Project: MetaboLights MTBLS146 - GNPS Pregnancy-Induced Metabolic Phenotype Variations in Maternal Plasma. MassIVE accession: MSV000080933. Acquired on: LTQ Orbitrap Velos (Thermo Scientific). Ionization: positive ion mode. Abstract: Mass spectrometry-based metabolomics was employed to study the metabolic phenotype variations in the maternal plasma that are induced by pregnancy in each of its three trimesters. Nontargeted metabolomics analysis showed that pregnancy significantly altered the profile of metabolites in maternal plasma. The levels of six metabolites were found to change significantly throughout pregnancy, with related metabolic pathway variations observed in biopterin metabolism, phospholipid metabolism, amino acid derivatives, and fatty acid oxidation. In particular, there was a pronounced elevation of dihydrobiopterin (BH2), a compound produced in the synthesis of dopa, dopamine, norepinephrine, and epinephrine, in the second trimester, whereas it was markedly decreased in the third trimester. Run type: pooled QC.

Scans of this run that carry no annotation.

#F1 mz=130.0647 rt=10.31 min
mz <- c(56.9556, 70.0465, 74.0856, 84.1121, 85.0780, 86.0497, 87.0002, 88.1100, 90.8689, 98.1001, 99.9935, 112.1001, 113.0899)
intensity <- c(6, 9, 100, 94, 14, 15, 60, 10, 2, 17, 6, 28, 13)

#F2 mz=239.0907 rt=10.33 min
mz <- c(179.0949, 193.0747, 207.1392, 221.1060)
intensity <- c(100, 58, 1, 82)

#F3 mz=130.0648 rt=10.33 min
mz <- c(70.0740, 71.0891, 74.0527, 84.0846, 86.0296, 86.9840, 91.0720, 99.0572, 100.0031, 101.0476, 102.1289, 103.0799, 112.1215, 113.0760)
intensity <- c(13, 8, 75, 100, 12, 64, 2, 7, 2, 6, 33, 8, 24, 11)

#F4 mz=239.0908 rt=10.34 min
mz <- c(157.1744, 179.0849, 182.2327, 193.0996, 195.0592, 197.0375, 207.0641, 211.0424, 221.1082)
intensity <- c(1, 100, 1, 61, 2, 2, 3, 2, 83)

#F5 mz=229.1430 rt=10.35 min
mz <- c(111.1140, 129.0630, 141.0984, 147.0543, 155.1493, 183.1121, 184.9986, 186.1509, 187.0882, 193.0424, 197.0993, 201.1172, 211.1265, 212.1157)
intensity <- c(7, 36, 5, 42, 3, 3, 3, 3, 4, 11, 8, 4, 100, 3)

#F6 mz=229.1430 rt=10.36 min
mz <- c(101.1019, 111.0887, 129.0522, 141.0490, 147.0636, 183.0708, 185.1198, 186.1449, 187.1788, 193.0810, 197.0394, 201.0319, 211.0791, 212.0504)
intensity <- c(3, 7, 36, 4, 42, 3, 3, 2, 6, 13, 6, 5, 100, 3)

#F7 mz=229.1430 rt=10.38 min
mz <- c(129.0720, 147.0642, 159.1769, 183.1329, 185.1020, 186.1060, 187.2239, 193.1621, 197.1366, 199.1622, 201.1300, 202.1645, 211.1836, 212.1778)
intensity <- c(33, 48, 1, 3, 3, 2, 4, 14, 7, 2, 4, 2, 100, 2)

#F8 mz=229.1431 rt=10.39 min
mz <- c(88.0984, 111.0913, 129.0566, 141.1437, 147.0352, 173.1823, 183.0520, 185.1497, 187.1625, 193.1636, 197.0713, 201.0636, 211.1211, 212.2530)
intensity <- c(2, 6, 36, 4, 45, 2, 3, 3, 4, 10, 8, 3, 100, 3)

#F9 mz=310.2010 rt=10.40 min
mz <- c(91.1057, 93.1089, 107.1227, 111.0810, 121.1285, 131.1185, 144.1139, 149.0975, 157.0202, 167.1057, 251.2035, 277.3040, 278.2617, 292.2097)
intensity <- c(5, 17, 4, 2, 53, 8, 4, 38, 2, 13, 100, 12, 12, 3)

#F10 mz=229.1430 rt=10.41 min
mz <- c(83.1056, 111.0577, 117.0637, 129.0263, 141.0855, 147.0405, 173.0930, 183.0947, 187.0811, 193.0559, 197.0852, 201.1850, 211.0933, 212.1290)
intensity <- c(5, 7, 2, 31, 4, 47, 3, 3, 3, 12, 6, 5, 100, 2)

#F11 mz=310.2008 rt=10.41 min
mz <- c(91.1102, 93.1072, 107.1060, 121.1393, 131.0977, 144.1325, 149.0837, 167.1172, 195.1284, 251.1684, 251.8636, 277.2928, 278.2826, 292.2466)
intensity <- c(5, 18, 4, 54, 8, 3, 40, 10, 2, 100, 3, 12, 13, 4)

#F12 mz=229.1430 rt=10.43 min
mz <- c(85.0462, 111.0652, 129.0711, 147.0593, 173.0766, 183.0830, 184.2191, 187.1722, 193.1190, 197.0153, 201.1244, 202.1417, 211.1242, 212.1012)
intensity <- c(4, 8, 36, 44, 2, 3, 2, 4, 11, 7, 4, 2, 100, 3)

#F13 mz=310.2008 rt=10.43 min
mz <- c(91.1087, 93.1195, 107.1422, 111.1211, 121.1443, 131.1459, 149.1181, 167.1235, 195.1460, 251.2065, 277.2878, 278.2971, 292.2910, 293.3639)
intensity <- c(4, 18, 3, 2, 50, 7, 38, 11, 2, 100, 17, 19, 5, 3)

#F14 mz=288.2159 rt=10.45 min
mz <- c(85.0695, 109.1460, 127.1329, 144.1494, 145.1461, 211.0407, 270.2574)
intensity <- c(100, 3, 46, 7, 1, 2, 2)

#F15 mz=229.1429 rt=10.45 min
mz <- c(83.0990, 85.0881, 88.1089, 111.0348, 127.1354, 129.0585, 147.0460, 183.1645, 185.0208, 187.1090, 193.1070, 197.0848, 201.0905, 211.1023)
intensity <- c(6, 5, 2, 7, 3, 38, 50, 4, 3, 7, 9, 9, 6, 100)

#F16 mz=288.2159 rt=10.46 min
mz <- c(85.0817, 144.1716, 229.2195)
intensity <- c(37, 3, 100)

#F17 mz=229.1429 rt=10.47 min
mz <- c(85.0285, 111.1335, 129.0522, 141.1419, 147.0168, 173.0403, 183.1283, 185.1257, 187.0580, 193.0962, 197.0746, 201.0447, 211.0923, 212.0974)
intensity <- c(7, 6, 40, 4, 48, 3, 3, 3, 7, 11, 7, 4, 100, 9)

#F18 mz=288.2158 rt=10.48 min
mz <- c(85.0462, 127.1178, 144.0936, 229.1442)
intensity <- c(34, 16, 2, 100)

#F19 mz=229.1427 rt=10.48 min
mz <- c(71.0876, 111.0879, 129.0777, 141.1384, 147.0854, 183.1330, 185.1389, 187.1765, 193.1219, 197.0581, 198.1788, 201.1432, 202.0904, 211.1182)
intensity <- c(2, 6, 34, 5, 39, 3, 3, 6, 15, 7, 2, 3, 2, 100)

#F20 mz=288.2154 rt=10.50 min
mz <- c(85.0337, 127.1150, 144.0852, 229.1584, 270.1587)
intensity <- c(35, 17, 3, 100, 1)

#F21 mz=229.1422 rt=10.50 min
mz <- c(85.0532, 111.0741, 117.0815, 129.0786, 141.1317, 147.0620, 169.1297, 183.0615, 187.1158, 193.1347, 197.1924, 201.1582, 211.1544, 212.1747)
intensity <- c(5, 6, 2, 39, 5, 47, 2, 3, 8, 10, 9, 4, 100, 12)

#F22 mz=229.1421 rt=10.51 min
mz <- c(101.0436, 111.0816, 129.0538, 141.1036, 147.0718, 183.1911, 185.1994, 187.1290, 193.0989, 197.1560, 199.1259, 201.2144, 211.1214, 212.2095)
intensity <- c(4, 8, 34, 3, 44, 4, 2, 6, 14, 4, 2, 3, 100, 7)

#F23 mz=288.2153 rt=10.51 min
mz <- c(85.0345, 127.1606, 144.1286, 229.1743, 229.8271, 270.2385)
intensity <- c(36, 16, 2, 100, 3, 3)

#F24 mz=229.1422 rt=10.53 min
mz <- c(111.1310, 129.1024, 141.1745, 147.0751, 183.1295, 187.0593, 187.9940, 193.0456, 197.1476, 201.2034, 202.0393, 211.1327, 212.2341, 213.8524)
intensity <- c(6, 41, 4, 45, 4, 7, 2, 11, 9, 4, 3, 100, 7, 2)

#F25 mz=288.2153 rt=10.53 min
mz <- c(85.0322, 127.1256, 144.1458, 203.0130, 229.1783, 242.1682, 243.2472, 244.2301, 245.1139, 256.1087, 257.1021, 260.1959, 270.1987, 271.2992)
intensity <- c(37, 16, 3, 7, 100, 2, 2, 2, 1, 2, 1, 2, 7, 1)

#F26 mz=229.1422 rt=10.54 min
mz <- c(101.0819, 111.1205, 129.0302, 141.1336, 147.0340, 169.1703, 183.1968, 185.1427, 187.1129, 193.0975, 197.0663, 201.1457, 211.0946, 212.1433)
intensity <- c(4, 8, 41, 5, 50, 5, 5, 4, 8, 10, 11, 7, 100, 8)

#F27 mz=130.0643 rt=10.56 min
mz <- c(84.1082, 86.9795, 99.1277, 100.0602, 102.1095, 112.0736, 115.0646)
intensity <- c(100, 30, 5, 3, 31, 21, 5)

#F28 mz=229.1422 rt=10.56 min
mz <- c(111.1413, 129.0780, 147.0517, 151.0927, 183.1888, 185.1941, 186.1746, 187.0977, 193.1147, 197.1559, 201.1129, 211.1310, 212.0858, 215.2351)
intensity <- c(6, 34, 52, 6, 5, 4, 4, 8, 12, 7, 9, 100, 6, 3)

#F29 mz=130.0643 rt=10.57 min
mz <- c(84.0948, 85.0975, 87.1078, 101.0107, 103.0764)
intensity <- c(100, 22, 35, 7, 2)

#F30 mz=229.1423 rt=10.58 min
mz <- c(111.0677, 117.1456, 129.0588, 147.0729, 151.1384, 183.1935, 187.0848, 193.1710, 194.2266, 197.1188, 201.1236, 202.1282, 211.1377, 212.2529)
intensity <- c(6, 3, 33, 41, 5, 3, 7, 11, 3, 7, 5, 3, 100, 4)

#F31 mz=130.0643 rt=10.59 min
mz <- c(86.1073, 95.0472, 102.9558, 113.1464)
intensity <- c(33, 26, 11, 100)

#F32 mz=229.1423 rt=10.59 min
mz <- c(111.0803, 129.0786, 141.1852, 147.0095, 151.0936, 183.1230, 185.0401, 187.0823, 193.1042, 197.0587, 199.1416, 201.0739, 211.1025, 212.1499)
intensity <- c(5, 35, 4, 42, 6, 4, 3, 5, 11, 9, 3, 5, 100, 3)

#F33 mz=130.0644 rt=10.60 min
mz <- c(59.0883, 84.0516, 87.0834, 88.0385, 95.1159, 98.0630, 102.1107, 103.1246, 113.0505, 114.1085)
intensity <- c(2, 100, 54, 3, 3, 17, 25, 11, 6, 2)

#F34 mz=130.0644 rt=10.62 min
mz <- c(56.0681, 67.0983, 71.0543, 74.1026, 84.1057, 85.1196, 86.0781, 87.0535, 98.1147, 98.9680, 100.9671, 102.0867, 108.1423, 113.1357)
intensity <- c(7, 4, 9, 16, 100, 27, 19, 38, 19, 4, 8, 20, 3, 4)

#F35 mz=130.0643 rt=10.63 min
mz <- c(84.0464, 85.0768, 86.1118, 87.0485, 88.0713, 91.1190, 97.1364, 99.0098, 102.1221, 112.1177, 113.1002, 116.1315, 127.1289)
intensity <- c(100, 3, 18, 63, 20, 13, 4, 6, 37, 34, 20, 4, 1)

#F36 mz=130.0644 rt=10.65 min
mz <- c(58.0802, 69.0668, 85.0838, 87.1116, 91.0957, 99.0283, 100.0944, 101.0690, 103.0835, 113.0939, 114.9771, 115.8781)
intensity <- c(2, 3, 22, 100, 7, 6, 7, 8, 6, 18, 2, 2)

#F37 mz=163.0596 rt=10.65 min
mz <- c(107.1020, 131.0612, 131.9470, 133.0587, 134.0038, 135.0741, 145.1585, 149.0380, 150.0737)
intensity <- c(11, 10, 3, 100, 8, 11, 3, 9, 1)

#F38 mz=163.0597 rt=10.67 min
mz <- c(107.0588, 131.0403, 132.0333, 133.0611, 134.0247, 135.0718, 136.1810, 145.1380, 148.9897, 150.0993)
intensity <- c(11, 9, 2, 100, 9, 13, 1, 4, 9, 1)

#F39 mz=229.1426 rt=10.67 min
mz <- c(88.0313, 101.1066, 129.0624, 147.0389, 173.1826, 183.1523, 185.1046, 186.1589, 187.1436, 193.1346, 197.0708, 201.1035, 211.1384, 212.1704)
intensity <- c(3, 2, 33, 41, 2, 4, 4, 2, 7, 9, 10, 6, 100, 3)

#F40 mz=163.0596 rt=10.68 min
mz <- c(101.1350, 121.1632, 131.0782, 132.0085, 133.0720, 134.1024, 135.0144, 145.1460, 149.1652, 150.0675)
intensity <- c(1, 3, 10, 2, 100, 9, 11, 3, 11, 1)

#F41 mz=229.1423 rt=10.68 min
mz <- c(111.1231, 129.0248, 141.1622, 147.0354, 171.1373, 183.0841, 185.0817, 187.2011, 193.1046, 197.1235, 199.0529, 201.1581, 211.0865, 212.1076)
intensity <- c(6, 37, 3, 42, 3, 3, 4, 8, 14, 7, 4, 6, 100, 4)

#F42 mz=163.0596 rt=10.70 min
mz <- c(89.1193, 121.0991, 130.9883, 131.9819, 133.0865, 134.0749, 135.0653, 145.0959, 149.0512, 150.0901)
intensity <- c(1, 2, 10, 4, 100, 11, 12, 2, 10, 2)

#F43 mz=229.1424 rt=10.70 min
mz <- c(83.1149, 88.1259, 111.0726, 129.0327, 147.0926, 173.1936, 185.0982, 186.1701, 187.1714, 193.1070, 197.1012, 201.1794, 211.1202, 212.1616)
intensity <- c(7, 4, 9, 38, 48, 4, 4, 4, 8, 13, 9, 6, 100, 5)

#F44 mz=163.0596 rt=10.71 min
mz <- c(130.9890, 132.1466, 133.0762, 134.1316, 135.0679, 136.1668, 149.0431)
intensity <- c(9, 2, 100, 12, 12, 1, 10)

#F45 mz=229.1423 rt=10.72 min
mz <- c(83.0933, 88.1123, 111.0480, 129.1385, 141.0492, 147.0183, 173.0318, 185.1393, 187.0471, 193.1153, 197.0562, 201.1068, 211.0803, 214.1504)
intensity <- c(5, 26, 10, 31, 3, 48, 4, 5, 7, 13, 10, 7, 100, 3)

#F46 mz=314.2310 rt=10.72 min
mz <- c(135.1107, 144.1250, 153.1660, 171.1373, 255.1995, 255.8210, 296.2362)
intensity <- c(12, 2, 19, 2, 100, 4, 1)

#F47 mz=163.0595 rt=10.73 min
mz <- c(89.0619, 107.0914, 121.1464, 130.9850, 132.0056, 133.0620, 134.0509, 135.1126, 136.1022, 149.1088, 150.0274)
intensity <- c(2, 4, 2, 12, 4, 100, 12, 13, 1, 10, 1)

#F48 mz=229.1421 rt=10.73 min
mz <- c(70.0576, 88.0947, 111.1097, 129.0539, 147.0415, 173.1446, 183.2363, 185.0828, 186.0616, 187.0922, 193.1760, 197.0902, 201.1495, 211.1697)
intensity <- c(8, 37, 7, 36, 39, 3, 4, 3, 3, 7, 10, 8, 8, 100)

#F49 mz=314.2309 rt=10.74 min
mz <- c(107.1134, 135.1420, 144.1257, 153.1462, 171.2082, 255.2308, 282.2648)
intensity <- c(2, 11, 2, 17, 3, 100, 1)

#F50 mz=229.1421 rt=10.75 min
mz <- c(70.0909, 71.0923, 88.0826, 111.0687, 129.0623, 147.0660, 183.0846, 185.1511, 187.1324, 193.0830, 194.0741, 197.2131, 201.1151, 211.1120)
intensity <- c(17, 7, 75, 9, 39, 51, 5, 5, 8, 13, 5, 10, 12, 100)

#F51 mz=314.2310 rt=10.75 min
mz <- c(107.1465, 135.1457, 144.1374, 153.1695, 157.1663, 171.1901, 255.2271, 255.8896, 282.2904)
intensity <- c(1, 12, 3, 20, 1, 2, 100, 2, 1)

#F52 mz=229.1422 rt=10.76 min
mz <- c(70.0779, 129.0565, 141.1160, 147.0736, 169.0614, 185.1447, 186.0852, 187.1231, 193.0272, 197.1462, 198.1038, 201.1360, 211.1279, 212.1533)
intensity <- c(15, 42, 4, 49, 4, 5, 4, 7, 7, 8, 4, 5, 100, 6)

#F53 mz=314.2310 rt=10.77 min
mz <- c(107.0790, 135.1376, 144.1148, 153.1436, 171.1633, 255.2120, 256.0114, 296.2594)
intensity <- c(1, 11, 3, 18, 2, 100, 1, 2)

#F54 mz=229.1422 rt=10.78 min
mz <- c(88.0790, 89.1167, 102.1355, 129.1431, 141.1477, 147.0355, 185.1120, 186.2302, 187.1381, 193.1284, 197.0987, 201.2188, 211.1333, 212.1772)
intensity <- c(78, 8, 14, 37, 6, 43, 4, 4, 12, 10, 16, 5, 100, 7)

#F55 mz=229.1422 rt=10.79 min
mz <- c(70.0407, 88.0859, 89.1135, 111.1208, 129.0470, 147.0732, 183.1481, 185.0350, 187.0498, 193.1583, 197.0142, 201.1716, 211.1101, 212.2090)
intensity <- c(21, 88, 8, 8, 36, 49, 5, 6, 7, 11, 15, 7, 100, 7)

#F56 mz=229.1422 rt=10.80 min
mz <- c(70.0994, 88.1190, 102.1097, 111.1490, 129.1144, 146.9995, 183.1484, 186.2186, 187.2214, 193.1858, 197.1681, 201.1214, 211.1194, 212.0989)
intensity <- c(8, 51, 12, 5, 31, 44, 7, 5, 9, 9, 7, 12, 100, 7)

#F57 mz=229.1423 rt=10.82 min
mz <- c(88.0630, 102.1062, 111.0986, 129.1180, 147.0656, 186.1093, 187.1908, 193.1581, 197.0651, 200.1863, 201.1103, 211.1015, 212.2243, 215.1187)
intensity <- c(34, 8, 7, 35, 37, 5, 12, 10, 10, 4, 11, 100, 7, 3)

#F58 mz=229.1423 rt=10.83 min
mz <- c(88.1096, 102.1215, 117.0327, 129.0317, 141.1562, 147.0963, 173.1404, 183.1758, 187.1126, 193.2097, 197.0124, 201.1183, 211.1359, 212.2451)
intensity <- c(25, 6, 3, 28, 4, 43, 4, 4, 8, 7, 9, 5, 100, 3)

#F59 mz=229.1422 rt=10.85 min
mz <- c(88.1224, 102.1059, 111.0676, 129.0566, 141.0927, 147.0189, 173.2189, 183.1783, 187.1071, 193.0662, 197.1527, 201.1345, 211.1080, 212.0491)
intensity <- c(9, 4, 7, 31, 5, 45, 4, 6, 11, 14, 12, 7, 100, 7)

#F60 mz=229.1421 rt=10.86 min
mz <- c(111.1252, 129.0206, 141.1579, 147.0550, 173.1346, 183.0561, 185.1317, 187.1230, 193.2088, 197.0695, 199.1334, 201.1145, 211.1292, 212.1676)
intensity <- c(8, 35, 4, 42, 3, 3, 3, 8, 7, 16, 4, 9, 100, 5)

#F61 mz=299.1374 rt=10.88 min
mz <- c(198.1103, 226.1716, 238.2092, 239.1969, 240.1718, 254.2031, 255.2020, 256.2023, 257.1999, 271.1971, 272.1926, 281.2741, 282.1866, 284.1966)
intensity <- c(5, 9, 7, 13, 16, 16, 12, 7, 13, 100, 9, 8, 17, 28)

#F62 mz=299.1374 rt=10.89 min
mz <- c(212.1496, 226.1478, 238.2071, 239.1667, 240.1602, 254.1952, 255.2092, 256.2029, 257.2200, 271.2277, 272.2492, 281.2354, 282.2124, 284.1996)
intensity <- c(6, 9, 6, 15, 19, 17, 13, 8, 13, 100, 10, 9, 17, 25)

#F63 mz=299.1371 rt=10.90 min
mz <- c(212.1499, 226.1532, 238.1811, 239.2046, 240.1901, 254.2079, 255.2513, 256.2199, 257.2240, 271.2302, 272.1964, 281.2306, 282.2216, 284.2038)
intensity <- c(7, 10, 7, 15, 20, 15, 17, 8, 15, 100, 12, 9, 16, 27)

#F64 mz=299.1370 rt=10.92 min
mz <- c(212.1662, 226.2707, 227.2144, 239.2176, 240.2090, 254.2122, 255.2402, 256.2575, 257.1949, 271.2461, 272.2397, 281.2649, 282.2281, 284.2235)
intensity <- c(8, 11, 7, 18, 21, 14, 16, 8, 19, 100, 13, 10, 17, 28)

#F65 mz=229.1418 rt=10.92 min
mz <- c(111.0456, 129.1061, 141.1151, 147.0488, 169.1908, 176.1711, 183.1160, 187.1329, 193.1273, 197.0606, 199.1146, 201.1718, 211.1222, 212.2366)
intensity <- c(7, 33, 5, 49, 8, 3, 6, 14, 10, 13, 4, 5, 100, 7)

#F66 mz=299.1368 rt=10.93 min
mz <- c(212.2274, 225.1383, 226.1486, 239.1840, 240.1768, 254.2077, 255.2145, 256.1741, 257.2052, 271.2135, 272.2189, 281.2258, 282.1863, 284.1922)
intensity <- c(8, 8, 14, 21, 22, 16, 19, 8, 20, 100, 12, 11, 14, 27)

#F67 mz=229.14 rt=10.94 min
mz <- c(111.1122, 129.0732, 141.1258, 147.1693, 159.0481, 183.1840, 187.1085, 193.1539, 194.1860, 197.1573, 201.1801, 202.1358, 211.1392, 212.1405)
intensity <- c(5, 36, 6, 39, 3, 5, 13, 13, 4, 11, 10, 4, 100, 7)

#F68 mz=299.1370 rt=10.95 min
mz <- c(212.1199, 225.1306, 226.1538, 239.1334, 240.1594, 254.1770, 255.1957, 256.1956, 257.1979, 271.2074, 272.2826, 281.2133, 282.1940, 284.1570)
intensity <- c(7, 7, 15, 19, 22, 14, 21, 9, 21, 100, 12, 12, 17, 28)

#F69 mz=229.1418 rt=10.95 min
mz <- c(111.1004, 117.1560, 129.0673, 147.0633, 169.1549, 173.1245, 183.1805, 187.1393, 193.1051, 194.1689, 197.1274, 202.0802, 211.1290, 212.1786)
intensity <- c(5, 3, 35, 40, 8, 4, 6, 12, 9, 5, 11, 3, 100, 6)

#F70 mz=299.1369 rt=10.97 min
mz <- c(212.1229, 225.1413, 226.1293, 239.1446, 240.1677, 254.1809, 255.1951, 256.1935, 257.1717, 271.2201, 272.1779, 281.2324, 282.1840, 284.1842)
intensity <- c(8, 8, 15, 20, 24, 15, 18, 8, 21, 100, 12, 15, 18, 29)

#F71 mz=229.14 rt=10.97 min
mz <- c(111.0900, 129.1024, 147.0730, 169.1574, 173.1886, 183.1640, 187.1816, 193.2336, 194.1288, 197.1392, 201.0915, 211.1660, 212.2303, 214.2352)
intensity <- c(8, 35, 39, 7, 4, 6, 11, 12, 4, 14, 9, 100, 6, 4)

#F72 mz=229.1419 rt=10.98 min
mz <- c(129.0402, 147.0605, 169.1036, 173.1670, 183.0750, 187.1295, 193.1785, 194.1513, 197.0930, 199.0974, 201.0531, 211.0858, 212.1157, 214.2594)
intensity <- c(35, 41, 6, 7, 7, 12, 6, 7, 19, 4, 13, 100, 7, 8)

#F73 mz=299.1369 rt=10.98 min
mz <- c(225.1989, 226.1552, 227.1900, 239.1846, 240.2069, 253.2193, 254.2003, 255.2298, 257.2192, 271.2166, 272.2168, 281.2616, 282.2321, 284.1999)
intensity <- c(10, 19, 8, 23, 29, 8, 13, 24, 23, 100, 13, 20, 17, 29)

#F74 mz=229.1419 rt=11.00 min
mz <- c(111.0558, 129.0876, 141.0647, 147.0572, 173.1765, 183.1370, 187.1181, 193.1051, 194.1460, 197.1263, 201.1322, 211.1010, 212.1407, 214.1492)
intensity <- c(7, 25, 5, 36, 5, 6, 9, 11, 5, 15, 10, 100, 9, 8)

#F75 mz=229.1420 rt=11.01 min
mz <- c(111.1198, 129.0585, 144.1477, 147.0452, 173.2107, 176.2272, 183.1910, 187.2086, 193.1481, 197.1640, 201.1236, 211.1069, 212.2006, 214.1905)
intensity <- c(7, 39, 5, 47, 6, 4, 7, 16, 15, 12, 12, 100, 14, 9)

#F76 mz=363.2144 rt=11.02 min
mz <- c(121.1062, 241.1956, 249.2144, 251.2005, 267.1990, 269.2677, 279.2475, 281.2486, 291.2397, 297.2565, 309.2877, 315.2939, 327.2817, 345.2538)
intensity <- c(12, 8, 9, 9, 29, 15, 9, 16, 19, 23, 62, 6, 100, 55)

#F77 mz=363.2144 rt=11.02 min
mz <- c(121.1255, 241.2080, 249.2450, 251.2043, 267.2452, 269.2622, 279.2702, 281.2115, 291.2680, 297.2772, 309.2776, 315.3179, 327.2863, 345.2921)
intensity <- c(11, 8, 8, 10, 28, 14, 8, 16, 17, 23, 60, 7, 100, 59)

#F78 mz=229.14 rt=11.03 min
mz <- c(111.1471, 129.0475, 141.1423, 147.0452, 173.1163, 183.1936, 187.1773, 193.1173, 194.1601, 197.0071, 201.0457, 211.1289, 212.1753, 214.1628)
intensity <- c(10, 33, 5, 41, 5, 7, 13, 11, 8, 16, 11, 100, 6, 6)

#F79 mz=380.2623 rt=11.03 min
mz <- c(121.0275, 139.0221, 167.0568, 181.0498, 183.0127, 209.1208, 210.0898, 279.2516, 280.2066, 280.8385, 297.1883, 336.3185, 362.3173, 363.2758)
intensity <- c(6, 17, 77, 3, 5, 6, 92, 84, 100, 5, 6, 2, 5, 3)

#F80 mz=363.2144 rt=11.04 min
mz <- c(121.0988, 241.2361, 249.2595, 251.2264, 267.2549, 269.2122, 279.2693, 281.2610, 291.2499, 297.2806, 299.2740, 309.2784, 327.2904, 345.3174)
intensity <- c(10, 9, 9, 8, 28, 13, 7, 16, 15, 20, 7, 59, 100, 56)

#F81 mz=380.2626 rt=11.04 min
mz <- c(121.0490, 139.0116, 167.0511, 168.0386, 181.0848, 183.0233, 209.1135, 210.0874, 279.2187, 280.2184, 297.2063, 336.3127, 361.3464, 362.3247)
intensity <- c(6, 15, 68, 2, 3, 5, 5, 76, 75, 100, 5, 2, 2, 4)

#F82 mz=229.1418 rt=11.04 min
mz <- c(111.0767, 129.0538, 141.1244, 144.0972, 147.0541, 173.1301, 183.1550, 187.1636, 193.1137, 194.1263, 197.1881, 201.0851, 211.1304, 212.1908)
intensity <- c(8, 33, 3, 5, 38, 4, 5, 10, 13, 5, 10, 5, 100, 8)

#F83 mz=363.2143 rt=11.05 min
mz <- c(121.0841, 241.1513, 249.1995, 251.1985, 267.2156, 269.2166, 279.2117, 281.2017, 291.2216, 297.2398, 300.3763, 309.2563, 327.2641, 345.2542)
intensity <- c(11, 8, 8, 8, 28, 15, 9, 16, 20, 20, 10, 63, 100, 59)

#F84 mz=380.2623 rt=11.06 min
mz <- c(121.0036, 139.0009, 152.9968, 167.0056, 168.0285, 181.0357, 183.0071, 209.0677, 210.0706, 279.2084, 280.1942, 297.1864, 336.3469, 362.2641)
intensity <- c(5, 14, 3, 59, 2, 7, 4, 13, 100, 61, 87, 4, 2, 2)

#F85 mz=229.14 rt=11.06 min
mz <- c(88.0971, 129.1490, 141.1557, 147.0317, 159.1224, 169.0892, 183.1909, 187.1074, 193.1804, 197.1195, 201.1165, 211.1334, 214.2151, 215.2407)
intensity <- c(3, 36, 6, 42, 3, 3, 3, 10, 10, 12, 10, 100, 4, 3)

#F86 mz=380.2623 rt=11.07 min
mz <- c(121.0591, 135.0317, 139.0386, 153.0425, 167.0342, 181.0573, 183.0216, 209.0923, 210.0830, 279.2397, 280.2347, 297.2298, 336.2816, 362.3661)
intensity <- c(3, 2, 10, 4, 31, 9, 2, 21, 100, 32, 42, 2, 2, 2)

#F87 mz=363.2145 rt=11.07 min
mz <- c(121.1233, 241.2065, 249.2384, 251.2030, 267.2724, 269.2786, 279.2571, 281.2669, 291.2597, 297.2891, 309.2776, 315.3060, 327.3125, 345.2846)
intensity <- c(10, 7, 8, 8, 25, 13, 9, 15, 15, 22, 58, 7, 100, 54)

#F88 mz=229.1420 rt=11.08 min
mz <- c(111.0928, 129.0860, 147.0894, 159.1879, 173.1911, 176.1452, 183.1972, 187.1161, 193.1699, 194.2398, 197.1277, 201.0159, 211.1389, 212.2097)
intensity <- c(6, 33, 40, 4, 5, 3, 6, 9, 11, 5, 9, 7, 100, 8)

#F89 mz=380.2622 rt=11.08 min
mz <- c(121.0205, 135.0458, 139.0263, 153.0368, 167.0269, 180.9996, 183.0128, 209.1076, 210.0417, 210.9486, 279.2180, 280.1929, 336.3769)
intensity <- c(3, 2, 7, 5, 19, 10, 1, 21, 100, 2, 17, 24, 2)

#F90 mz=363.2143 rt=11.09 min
mz <- c(121.1042, 241.1988, 249.2613, 251.2245, 267.2373, 269.2702, 279.2273, 281.2710, 291.2828, 297.2689, 309.2776, 315.3136, 327.3127, 345.2878)
intensity <- c(12, 9, 7, 9, 29, 16, 8, 16, 19, 25, 63, 9, 100, 58)

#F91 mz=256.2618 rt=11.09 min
mz <- c(88.0755, 89.0395, 102.1261, 116.0625, 175.1546, 200.1801, 210.1773, 212.2302, 213.0540, 214.2515, 228.1969, 229.1844, 238.1668, 239.1645)
intensity <- c(100, 1, 31, 2, 2, 2, 2, 7, 1, 1, 2, 1, 6, 1)
